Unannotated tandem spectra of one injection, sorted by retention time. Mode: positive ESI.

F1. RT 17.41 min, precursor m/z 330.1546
#ProductMz,I(rel) %
186.0136,100
270.2691,55
268.3312,41
312.1949,38
258.1075,33
207.1423,25
238.2733,23
313.1739,22
311.3030,20
145.0988,19
273.1302,17
272.1820,14
294.0476,13
271.3067,11
170.9839,9
255.2270,8
148.1198,7
213.1730,7
241.2938,6
244.7947,5
130.0294,5
273.9601,5

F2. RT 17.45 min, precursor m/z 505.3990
#ProductMz,I(rel) %
497.1142,100
446.9969,50
487.4522,42
488.4250,35
385.1370,21
420.1054,16
448.1257,14
501.0465,12
370.9599,12
385.9440,12
468.8338,11
421.3004,11
463.0267,11
405.0959,7
387.0320,7
301.0994,7
389.1173,7
383.9242,7
330.3283,6
486.7862,6
455.1849,6
333.1593,5

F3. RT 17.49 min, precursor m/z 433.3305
#ProductMz,I(rel) %
275.1332,100
141.1105,96
289.1371,93
127.0864,74
85.1117,49
293.1880,30
307.2825,27
148.9868,23
416.3045,15
274.3388,11
415.3770,10
397.3676,7
375.0428,7
320.9117,7
322.9626,4

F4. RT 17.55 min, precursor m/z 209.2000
#ProductMz,I(rel) %
149.0747,100
191.0734,83
167.1024,58
139.0871,20
166.2096,5

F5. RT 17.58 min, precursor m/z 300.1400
#ProductMz,I(rel) %
283.2446,100
282.2053,54
227.1969,22
240.0645,19
209.1383,16
242.2413,15
243.0286,15
181.0832,13
241.1701,11
214.8993,10
245.1199,8
199.1734,7
265.2431,6
266.7570,5
226.2021,5
168.1758,4
256.1113,4

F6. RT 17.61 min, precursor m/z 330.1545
#ProductMz,I(rel) %
186.0427,100
268.2668,60
270.2731,56
312.2574,33
272.1615,32
207.1449,30
311.2487,26
258.1460,23
145.1725,22
313.2390,20
294.0157,12
271.0535,12
213.1608,12
187.1021,9
274.2010,9
72.9866,8
255.2308,6
201.1229,5
75.0967,5
130.1377,4
267.1273,4
218.9361,4

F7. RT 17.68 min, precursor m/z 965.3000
#ProductMz,I(rel) %
947.7741,100
947.0226,88
907.1913,51
880.2779,43
921.4421,41
905.2546,34
909.3308,29
919.0143,29
929.3550,26
948.7600,26
850.1080,25
881.2546,25
927.1110,23
908.0072,21
830.9814,21
723.6234,20
931.3393,19
930.0358,19
928.5253,18
935.7298,18
846.3815,18
654.5423,17

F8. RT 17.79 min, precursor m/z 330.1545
#ProductMz,I(rel) %
186.0715,100
268.2298,51
312.2418,42
207.0881,35
145.0650,28
311.2295,26
313.1589,22
269.3366,20
272.8955,16
258.0189,16
294.2148,15
272.0804,14
256.2584,11
187.0896,9
237.2362,8
257.0417,7
181.1113,6
185.1844,6
199.1090,6
252.0791,6
302.3601,5
261.2982,5

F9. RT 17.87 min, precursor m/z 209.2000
#ProductMz,I(rel) %
148.9926,100
190.9896,90
167.0378,52
182.1650,28
139.1672,19
152.9275,9
191.9366,4
166.0851,4
135.1293,3

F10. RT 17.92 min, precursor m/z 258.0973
#ProductMz,I(rel) %
241.1870,100
240.2705,95
216.8588,36
200.0654,32
201.2058,32
198.2464,26
239.1213,18
216.0003,17
199.2069,17
186.1501,15
159.1963,13
190.1105,12
156.2000,12
202.9383,12
170.1451,9
195.1981,8
121.0122,8
214.1776,7
80.9296,7
225.9690,7
182.0632,5
181.1008,4

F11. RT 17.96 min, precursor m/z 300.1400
#ProductMz,I(rel) %
283.2248,100
264.0927,50
282.2803,47
230.2058,34
240.2128,30
242.1333,29
258.7627,27
123.0259,26
168.0192,22
238.0300,19
245.0446,18
263.0713,16
256.0855,15
255.1728,11
276.9518,11
171.0386,10
107.9888,7
198.1960,7
283.9980,5
80.9838,5
214.9279,3
240.9482,3

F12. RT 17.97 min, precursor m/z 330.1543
#ProductMz,I(rel) %
185.9955,100
270.2642,51
312.2596,49
311.3330,34
313.2110,32
207.0982,32
145.0965,27
272.0586,26
258.0969,22
171.0525,10
238.2488,9
272.9939,8
237.2491,8
148.1677,8
198.0845,7
213.1136,7
253.0565,7
187.1320,6
271.1345,6
288.1197,5
131.0295,4
315.1213,4

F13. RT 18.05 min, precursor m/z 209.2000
#ProductMz,I(rel) %
149.0285,100
191.0844,92
167.1039,47
182.1781,22
139.1605,14
166.1445,6
100.1296,5

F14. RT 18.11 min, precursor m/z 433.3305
#ProductMz,I(rel) %
275.0416,100
289.1037,74
141.0872,71
127.0928,58
85.0665,39
307.1564,23
293.0867,21
148.9528,21
99.0795,20
416.2606,12
415.3900,8
288.2572,7
397.1519,6
322.8782,5
373.1525,4
320.8293,3

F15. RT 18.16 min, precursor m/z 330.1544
#ProductMz,I(rel) %
186.0590,100
270.2917,49
311.2255,36
312.2204,36
207.1753,36
145.1008,20
258.1731,19
238.1054,16
313.2090,12
272.2278,11
187.1400,9
237.2673,9
256.2383,8
196.9460,7
111.1179,6
199.1119,6
286.2847,6
277.1815,6
254.2363,5
295.3143,5
245.0516,5
255.3160,5

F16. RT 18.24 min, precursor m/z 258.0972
#ProductMz,I(rel) %
258.0956,100
240.2225,70
198.1714,61
241.1349,47
199.1777,32
200.0232,27
230.2059,23
216.1148,21
148.1001,20
197.2324,17
143.1881,16
168.0231,14
204.2245,13
212.1265,11
239.2602,11
217.0337,9
155.1033,9
107.0813,9
231.0668,8
222.2100,6
229.1740,6
97.0950,6

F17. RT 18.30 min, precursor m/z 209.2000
#ProductMz,I(rel) %
149.0308,100
191.0449,99
167.0363,57

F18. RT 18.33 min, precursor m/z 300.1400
#ProductMz,I(rel) %
283.1933,100
282.1757,84
240.1038,25
240.9891,25
265.3156,22
242.0672,19
199.0463,16
244.1664,12
258.1333,11
217.0725,10
246.2219,10
281.1836,9
138.9225,9
185.1551,9
263.9720,8
232.2810,8
215.1195,8
106.1301,8
267.9474,7
232.8894,6
182.1529,6
245.0549,6

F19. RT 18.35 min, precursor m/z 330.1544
#ProductMz,I(rel) %
186.0455,100
270.2032,63
268.2151,46
312.1761,36
207.1266,31
145.1605,22
272.0828,18
311.2746,17
269.3393,16
313.1757,12
256.3015,9
258.0658,8
294.0112,7
270.9502,7
97.1266,7
273.0026,7
130.1677,7
245.0236,6
292.0159,5
254.1391,5
288.2881,5
171.0664,4

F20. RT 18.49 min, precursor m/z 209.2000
#ProductMz,I(rel) %
190.9999,100
149.0261,84
166.9964,61
182.1765,27
139.1005,17

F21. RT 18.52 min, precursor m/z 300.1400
#ProductMz,I(rel) %
283.2289,100
282.2755,73
258.2490,23
188.2191,19
221.8326,18
213.9974,16
271.9250,13
93.0917,12
241.0450,11
198.2283,10
170.1743,8
240.2243,8
176.1326,5
95.1095,5
189.2238,4
143.0495,3

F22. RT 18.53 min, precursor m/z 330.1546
#ProductMz,I(rel) %
186.0790,100
268.3199,61
270.1829,49
312.3199,39
207.1400,34
311.2824,28
258.2231,27
145.0875,26
313.1887,26
272.2276,19
238.3005,13
273.0332,11
187.0704,11
220.2175,10
245.0034,9
237.2033,7
293.9630,7
286.2994,6
205.2212,6
240.2032,6
109.0187,5
271.1712,4

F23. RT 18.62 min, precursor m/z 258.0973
#ProductMz,I(rel) %
239.7867,100
241.2558,37
199.0530,36
197.8460,28
216.9346,25
200.9274,22
197.0547,16
183.2372,16
230.2228,15
215.1794,14
222.0263,12
199.8439,12
146.1564,10
186.0077,10
126.1041,10
188.0291,8
189.0769,8
175.1885,8
159.1847,8
249.1359,7
116.9305,6
122.0325,6

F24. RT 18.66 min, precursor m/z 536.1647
#ProductMz,I(rel) %
281.0513,100
415.0372,43
299.0620,40
149.0450,32
147.0659,20
341.0182,16
326.9663,14
221.0847,13
344.9769,10
223.0639,9
359.0290,7

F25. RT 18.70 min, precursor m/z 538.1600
#ProductMz,I(rel) %
283.0485,100
281.0513,81
417.0352,72
149.0450,47
282.0516,39
301.0592,35
147.0658,34
299.0620,32
328.9632,18
343.0155,18
300.0622,15
151.0415,14
221.0846,14
346.9736,13
416.0373,12
223.0649,11
149.0623,11
326.9653,8
415.0364,8
361.0265,8
341.0184,7
150.0439,7

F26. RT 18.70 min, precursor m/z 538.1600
#ProductMz,I(rel) %
521.0504,100
505.0475,37
282.9987,11
281.0131,8
282.0448,5

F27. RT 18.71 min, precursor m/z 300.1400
#ProductMz,I(rel) %
282.3103,100
283.1255,77
245.1014,29
199.1722,25
215.1873,25
241.0365,20
258.2818,18
240.1115,18
168.0033,17
204.2418,16
266.2407,14
258.9505,14
228.0132,13
170.0054,9
232.1886,9
198.1697,9
106.9042,9
81.0834,7
224.8408,6
208.1116,6
242.0789,6
160.0306,5

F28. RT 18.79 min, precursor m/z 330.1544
#ProductMz,I(rel) %
185.9920,100
268.3155,50
312.2597,41
207.1099,37
145.0619,29
311.2845,20
258.2177,18
272.1656,18
256.2670,17
313.2093,12
255.2563,9
130.1714,8
187.0036,6
254.3214,5
294.1480,5
288.3442,5
286.1533,4
259.1390,4
97.0767,4
245.2542,4
301.2573,4
215.2343,4

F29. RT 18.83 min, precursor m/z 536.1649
#ProductMz,I(rel) %
281.0511,100
415.0367,43
299.0617,42
149.0448,34
147.0657,20
341.0176,15
326.9656,14
221.0845,12
344.9761,10
223.0635,9
359.0287,6

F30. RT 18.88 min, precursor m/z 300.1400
#ProductMz,I(rel) %
283.2041,100
282.2643,89
240.1778,41
240.9880,15
225.2083,11
265.2239,11
264.1567,10
170.9393,10
106.0783,8
271.9531,7
242.0418,6
186.0167,6
245.2659,4
258.1972,4

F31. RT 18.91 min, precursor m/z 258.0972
#ProductMz,I(rel) %
241.1218,100
240.2033,72
197.9382,40
200.1000,28
200.8697,24
187.1357,20
186.1317,18
239.0906,18
228.1240,17
59.0646,16
145.1338,15
189.8748,14
111.0400,13
195.0226,11
155.0131,10
128.0016,10
226.2365,9
223.1297,9
214.1157,9
172.0885,8
86.0231,8
199.0466,8

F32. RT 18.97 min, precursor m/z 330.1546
#ProductMz,I(rel) %
185.9907,100
268.2943,46
312.2958,44
256.3016,35
311.2362,31
313.2583,28
145.0326,24
207.2016,24
272.0727,20
258.1696,15
245.1358,11
272.9483,7
286.1826,7
295.1721,6
202.9435,6
213.0646,6
267.1240,5
254.0897,5
237.1059,5
211.0221,5
73.1041,5
255.1277,5

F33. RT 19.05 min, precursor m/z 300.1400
#ProductMz,I(rel) %
283.1637,100
282.2740,60
241.8152,32
270.3043,13
244.3044,10
281.3081,10
252.1926,9
256.1898,8
215.0154,8
193.1909,8
240.2035,7
258.2279,7
209.9127,6
259.1687,6
183.9199,5
245.0983,4
237.0396,4
218.2036,4
214.0870,4
169.1032,3
144.0798,3
185.0401,3

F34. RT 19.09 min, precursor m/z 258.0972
#ProductMz,I(rel) %
241.1739,100
240.1056,100
197.9817,46
199.0544,27
186.1140,26
200.0230,25
201.1600,20
56.9042,17
154.1726,16
214.1792,16
183.1852,13
216.1282,11
212.1172,11
217.0718,11
158.0004,9
137.0284,9
239.1053,7
215.2130,7
155.9510,5
106.0120,5
187.1838,5
180.0254,5

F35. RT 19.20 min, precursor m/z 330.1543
#ProductMz,I(rel) %
186.0313,100
270.2766,49
312.2704,45
207.1209,40
268.2203,38
145.1394,24
313.1367,22
311.2428,22
258.0907,20
269.2877,20
271.0727,16
272.3354,15
256.1543,14
237.2794,11
213.1191,9
171.0609,9
255.2858,9
238.2952,9
287.1879,9
321.7365,8
288.0957,7
148.1306,6

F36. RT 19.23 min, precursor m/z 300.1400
#ProductMz,I(rel) %
282.2670,100
283.2272,39
271.9227,25
255.8197,20
239.9128,20
168.0907,16
211.1613,15
259.2600,15
199.1925,12
237.0092,11
223.2493,11
182.2178,10
210.1898,8
243.2531,8
265.2153,7
178.1711,6
263.7799,4
169.9568,4
228.1214,4
214.8304,4
218.2048,3
213.0806,3

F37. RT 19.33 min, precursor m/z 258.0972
#ProductMz,I(rel) %
240.2791,100
241.2029,73
199.8676,40
199.0855,38
184.1218,24
127.8920,23
222.0377,21
230.1259,21
214.1630,20
216.2053,18
186.9852,15
90.0873,15
217.0323,14
175.1179,14
190.0087,13
198.0309,11
223.2591,11
144.9949,9
99.1013,8
186.1963,7
126.1002,7
220.1114,7

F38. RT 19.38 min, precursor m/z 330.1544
#ProductMz,I(rel) %
330.1563,100
270.2388,17
186.0799,16
268.2857,15
207.1014,12
312.2612,10
258.1437,8
272.1027,7
313.1669,7
269.2446,7
145.0705,6
311.3394,6
255.3162,4
73.1081,2
294.0438,2
295.1637,2
238.2016,2
213.0783,2
321.9344,2
237.2367,2
201.0551,2
171.1379,2

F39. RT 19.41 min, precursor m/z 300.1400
#ProductMz,I(rel) %
300.1378,100
283.1719,21
282.2055,12
240.0499,11
241.0709,11
242.2194,4
242.9165,4
262.1140,3
258.1118,3
265.1069,3
169.9134,3
189.2363,2
234.1570,2
215.0168,2
189.8377,2
185.2338,1
254.2244,1
150.1431,1
179.1459,1
195.0291,1
201.1782,1
231.9347,1

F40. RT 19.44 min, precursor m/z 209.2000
#ProductMz,I(rel) %
149.0324,100
191.0675,95
166.9958,58
182.2069,30
139.1146,20
153.1007,9

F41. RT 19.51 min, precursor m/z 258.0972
#ProductMz,I(rel) %
240.0153,100
241.1400,82
230.2222,49
198.2069,40
216.1314,29
106.1088,22
81.0111,19
198.9760,18
197.2427,17
226.1205,16
183.0511,15
217.1178,15
210.0132,15
215.1155,15
212.2357,14
201.2253,14
173.0201,12
168.1029,12
222.1017,11
190.1173,10
91.1068,10
158.1143,9

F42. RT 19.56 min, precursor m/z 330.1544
#ProductMz,I(rel) %
186.0240,100
270.2408,73
312.2462,70
311.1436,43
207.1470,40
313.2921,33
238.2726,27
258.1439,20
145.1431,20
269.2606,19
272.3098,19
213.1917,12
187.1147,12
295.0386,10
237.2996,9
171.1050,9
272.9748,8
130.0130,8
259.1416,7
227.2837,7
256.2706,7
173.1951,6

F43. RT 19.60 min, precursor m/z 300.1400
#ProductMz,I(rel) %
283.2841,100
282.1536,84
150.9347,21
223.1884,21
212.1935,16
267.0957,16
108.0032,16
260.7419,15
211.2194,15
255.2422,13
240.0860,13
242.0331,10
106.0750,9
190.1095,8
172.9546,7
276.9561,4
182.0933,4
181.0091,3

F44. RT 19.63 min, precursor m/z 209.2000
#ProductMz,I(rel) %
190.9785,100
148.9712,97
166.9665,57
182.1646,29
139.1072,29
100.1196,7
153.1354,5
152.1330,4

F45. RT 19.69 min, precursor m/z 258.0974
#ProductMz,I(rel) %
240.1857,100
241.2523,94
198.0536,78
199.1731,34
216.1360,33
186.0875,27
230.1687,25
200.0497,18
219.9106,16
73.9041,13
60.0579,13
93.0856,13
57.9910,12
218.7572,11
150.1899,9
72.0835,8
194.1769,7
190.1728,7
217.0923,7
128.9879,6
148.1902,6
117.1246,6

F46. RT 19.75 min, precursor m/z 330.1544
#ProductMz,I(rel) %
186.0123,100
270.1741,62
312.2424,50
207.1312,47
268.3177,46
311.2986,27
145.0824,26
269.1697,25
272.1880,24
313.1607,20
258.1069,17
238.2441,12
288.1085,10
256.3114,10
255.2716,10
271.0203,9
237.2783,9
273.0166,8
254.0256,8
148.1680,6
73.0726,6
252.9680,6

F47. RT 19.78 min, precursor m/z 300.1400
#ProductMz,I(rel) %
283.2131,100
282.1852,83
241.0621,14
218.0686,13
242.1941,10
263.8952,8
108.0023,6
86.0816,5
176.9403,5
256.2754,4
100.0373,4
136.1051,4
246.9561,4
258.2394,4
208.2585,3
215.0141,3

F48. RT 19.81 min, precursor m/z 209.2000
#ProductMz,I(rel) %
149.0057,100
191.0569,97
167.0203,49
182.1754,25
139.0903,21
153.1737,4

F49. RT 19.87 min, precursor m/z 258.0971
#ProductMz,I(rel) %
240.2872,100
216.1990,70
241.1510,51
230.2083,48
199.1889,44
200.0323,28
219.9237,27
190.0038,26
198.0378,24
212.2270,24
141.9852,21
197.2059,16
242.0981,13
214.9262,12
186.1085,11
181.1084,11
165.1636,10
226.1263,10
137.1611,9
200.9690,9
90.0811,9
158.0257,9

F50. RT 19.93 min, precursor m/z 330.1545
#ProductMz,I(rel) %
186.0715,100
312.2311,66
268.2982,64
270.2386,59
207.1180,42
311.2247,36
313.1812,30
145.1244,23
258.1325,17
255.2153,16
73.0374,12
287.1914,12
237.0583,11
238.2242,11
218.1579,10
271.0962,10
219.1365,9
294.0866,9
102.9749,7
172.1732,6
244.7871,6
122.1163,6

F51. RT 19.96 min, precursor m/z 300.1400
#ProductMz,I(rel) %
282.3069,100
283.3103,80
111.1259,52
240.1777,50
242.1318,36
241.0507,34
264.1867,32
270.2763,23
212.1548,23
244.1520,21
227.1219,18
239.1202,18
155.0641,17
108.0824,13
243.0986,11
200.9091,10
106.0305,6
169.0240,6
199.0916,6
222.2456,5
99.9300,5
226.0286,5

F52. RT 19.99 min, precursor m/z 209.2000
#ProductMz,I(rel) %
149.0054,100
190.9833,80
167.0378,38
182.2122,23
139.1146,18
100.1306,9
153.1130,4

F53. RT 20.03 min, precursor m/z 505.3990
#ProductMz,I(rel) %
496.9989,100
487.2470,55
488.3212,35
445.2618,28
469.2007,23
495.9044,22
385.2771,20
447.0834,16
447.8843,15
446.1608,12
370.9750,11
311.3211,10
429.0973,10
386.1028,8
378.3858,7
331.0109,7
421.2368,6
387.2350,6
299.0059,6
499.2031,6
468.1566,6
443.0679,6

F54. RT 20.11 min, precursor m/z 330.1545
#ProductMz,I(rel) %
330.1518,100
186.1123,23
270.3252,15
268.3376,12
312.3012,12
311.2532,7
207.2233,6
272.0920,5
269.2486,5
313.0792,5
145.1724,5
238.2961,4
256.2732,3
271.1284,3
237.2669,3
258.0678,2
200.0110,2
293.9607,2
73.0943,2
253.2014,1
321.2880,1
254.2732,1

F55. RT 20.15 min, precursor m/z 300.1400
#ProductMz,I(rel) %
283.1884,100
282.1395,49
240.0704,20
170.0375,13
232.0191,13
254.2921,12
244.8174,11
264.1280,9
201.0619,6
239.2860,6
125.1361,5
271.2135,5
230.0476,4
155.9596,4
257.8883,4
195.1271,3

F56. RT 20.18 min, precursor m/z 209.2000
#ProductMz,I(rel) %
149.0034,100
190.9864,81
167.1634,51
182.1926,31
139.0924,23
100.1097,6

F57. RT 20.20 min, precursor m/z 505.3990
#ProductMz,I(rel) %
496.9533,100
487.3540,39
488.3582,25
462.0418,23
387.1258,19
447.2992,19
469.9750,16
463.9402,15
420.9113,15
445.3951,14
420.0393,13
468.9557,12
483.3117,12
371.2585,11
406.9975,10
389.1537,10
448.0854,9
459.6776,9
363.4031,8
341.2169,8
379.3868,8
385.0804,7

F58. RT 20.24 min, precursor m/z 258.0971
#ProductMz,I(rel) %
240.1222,100
200.0983,62
241.0817,58
216.9387,33
199.1347,28
186.1080,21
220.1763,17
183.1360,16
168.1710,14
222.1012,11
234.9400,8
184.2048,8
215.7692,8
214.1134,7
57.9302,7
170.0381,6
116.1261,6
231.2653,5
175.1900,5
198.0400,5
190.1277,4
157.9906,4

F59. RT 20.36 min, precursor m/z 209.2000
#ProductMz,I(rel) %
149.0439,100
191.0012,90
167.0348,51
182.1935,24
139.1485,12

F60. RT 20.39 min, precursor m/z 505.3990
#ProductMz,I(rel) %
496.8351,100
447.1457,52
487.4403,47
445.0207,34
470.0037,25
488.3264,19
469.0004,18
420.4289,18
281.1257,15
283.0764,14
463.1386,10
387.1616,10
466.9001,10
428.4229,10
388.3627,8
221.0034,8
421.0648,8
329.1970,7
447.9844,7
406.6884,6
385.1925,6
392.9088,6

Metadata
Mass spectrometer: LTQ Velos ETD
Study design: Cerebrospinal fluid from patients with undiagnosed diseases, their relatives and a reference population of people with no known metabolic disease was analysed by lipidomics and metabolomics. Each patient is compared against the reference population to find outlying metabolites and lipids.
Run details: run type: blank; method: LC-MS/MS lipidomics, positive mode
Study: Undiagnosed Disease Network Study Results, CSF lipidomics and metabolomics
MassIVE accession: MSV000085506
